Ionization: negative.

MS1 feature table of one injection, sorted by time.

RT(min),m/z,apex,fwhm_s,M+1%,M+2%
5.30,117.930,1.1e1,6,-,-
5.31,504.062,2.9e1,4,-,-
5.31,133.013,2.4e1,9,-,-
5.31,963.142,2.0e1,5,-,-
5.31,809.289,1.0e1,7,-,-
5.32,414.081,3.5e1,5,-,-
5.32,463.329,2.4e1,5,-,-
5.32,535.148,2.0e1,4,-,-
5.32,103.920,1.4e1,17,-,-
5.32,100.931,1.2e1,5,-,-
5.33,759.252,3.0e1,3,-,-
5.33,146.938,1.5e1,6,-,-
5.34,797.276,4.1e1,5,-,-
5.34,235.101,3.6e1,5,-,-
5.34,730.041,3.1e1,3,-,-
5.35,823.316,2.5e1,5,-,-
5.36,137.008,4.1e1,9,-,-
5.36,102.951,2.3e1,13,-,-
5.36,558.212,2.1e1,4,-,-
5.36,602.197,9.1e0,3,-,-
5.39,179.107,2.8e1,3,-,-
5.39,757.214,2.8e1,3,-,-
5.39,704.249,2.6e1,6,-,-
5.39,112.983,8.1e0,4,-,-
5.40,795.296,2.6e1,5,-,-
5.40,134.988,1.0e1,2,-,-
5.40,118.993,1.0e1,5,-,-
5.41,385.143,4.4e1,5,-,-
5.42,484.057,3.8e1,5,-,-
5.42,533.164,6.9e0,4,-,-
5.43,501.154,5.5e1,4,-,-
5.43,403.141,2.0e1,4,-,-
5.43,206.974,1.4e1,4,-,-
5.43,615.205,9.1e0,4,-,-
5.44,708.093,2.9e1,6,-,-
5.44,146.942,1.8e1,3,-,-
5.44,112.985,8.4e0,8,-,-
5.45,690.089,4.9e1,5,-,-
5.45,535.312,4.6e1,3,-,-
5.45,162.979,1.5e1,5,-,-
